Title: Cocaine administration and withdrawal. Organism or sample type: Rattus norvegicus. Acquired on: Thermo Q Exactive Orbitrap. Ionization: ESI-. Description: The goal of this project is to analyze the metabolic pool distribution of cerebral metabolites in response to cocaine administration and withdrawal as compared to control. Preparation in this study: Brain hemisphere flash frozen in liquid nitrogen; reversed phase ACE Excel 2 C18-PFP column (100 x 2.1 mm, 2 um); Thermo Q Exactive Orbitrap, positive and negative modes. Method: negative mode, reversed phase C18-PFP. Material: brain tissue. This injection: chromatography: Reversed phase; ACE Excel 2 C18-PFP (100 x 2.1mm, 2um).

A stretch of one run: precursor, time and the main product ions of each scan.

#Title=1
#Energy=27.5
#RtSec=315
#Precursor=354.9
148.9 (I=38)
205.2 (I=5)
240.2 (I=3)
245.0 (I=3)
255.1 (I=9)
269.9 (I=4)
292.7 (I=5)
293.5 (I=14)
294.8 (I=4)
297.3 (I=17)
298.2 (I=7)
309.4 (I=13)
311.2 (I=53)
312.2 (I=6)
313.1 (I=3)
319.4 (I=3)
322.3 (I=7)
323.2 (I=4)
327.2 (I=88)
328.2 (I=100)
334.1 (I=5)
336.2 (I=9)
337.3 (I=16)
338.4 (I=7)
339.1 (I=3)
340.3 (I=6)
341.2 (I=6)
348.3 (I=7)
353.1 (I=4)

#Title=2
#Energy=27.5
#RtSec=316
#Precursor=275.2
177.1 (I=14)
231.2 (I=100)
257.2 (I=6)

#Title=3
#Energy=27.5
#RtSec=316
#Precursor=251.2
206.1 (I=3)
215.3 (I=4)
231.2 (I=5)
233.2 (I=100)
234.2 (I=3)
251.2 (I=15)

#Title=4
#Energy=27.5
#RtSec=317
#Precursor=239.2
112.8 (I=1)
210.0 (I=1)
219.0 (I=1)
221.1 (I=16)
222.2 (I=3)
223.0 (I=1)
239.2 (I=100)

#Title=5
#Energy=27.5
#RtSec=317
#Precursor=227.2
152.9 (I=1)
209.2 (I=3)
227.2 (I=100)

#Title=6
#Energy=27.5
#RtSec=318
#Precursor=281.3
111.1 (I=5)
237.1 (I=11)
251.3 (I=9)
262.3 (I=5)
263.2 (I=100)
264.3 (I=13)
281.2 (I=65)

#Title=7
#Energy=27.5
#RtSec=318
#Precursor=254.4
197.1 (I=8)
208.9 (I=3)
211.3 (I=6)
223.2 (I=1)
225.9 (I=1)
233.2 (I=8)
234.4 (I=35)
235.3 (I=2)
236.4 (I=3)
238.0 (I=21)
239.1 (I=7)
254.4 (I=100)

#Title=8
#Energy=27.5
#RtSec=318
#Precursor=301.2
203.1 (I=6)
257.2 (I=100)
283.2 (I=5)

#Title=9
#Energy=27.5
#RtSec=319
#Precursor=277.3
179.2 (I=6)
205.2 (I=3)
233.2 (I=100)
234.3 (I=10)
259.1 (I=26)
260.3 (I=5)
275.2 (I=4)

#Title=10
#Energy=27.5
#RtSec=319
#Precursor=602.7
203.2 (I=4)
257.3 (I=42)
258.3 (I=7)
277.2 (I=83)
278.3 (I=19)
301.2 (I=100)
302.1 (I=14)
527.3 (I=3)
557.7 (I=3)

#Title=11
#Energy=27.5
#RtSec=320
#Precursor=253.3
235.3 (I=22)
236.2 (I=6)
253.2 (I=100)

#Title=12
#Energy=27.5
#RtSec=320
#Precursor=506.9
152.9 (I=6)
224.1 (I=5)
226.9 (I=8)
253.1 (I=7)
279.2 (I=100)
280.7 (I=9)
282.3 (I=4)
283.0 (I=5)
295.0 (I=4)
306.5 (I=6)
325.2 (I=3)
351.0 (I=6)
352.5 (I=6)
361.2 (I=19)
365.3 (I=6)
375.5 (I=3)
389.3 (I=47)
403.4 (I=9)
404.5 (I=4)
407.2 (I=4)
416.0 (I=5)
421.3 (I=6)
450.3 (I=4)
463.4 (I=14)
464.4 (I=12)
474.2 (I=8)
475.3 (I=23)
476.4 (I=4)
477.3 (I=18)
478.1 (I=3)
488.2 (I=24)
489.3 (I=20)
507.3 (I=10)
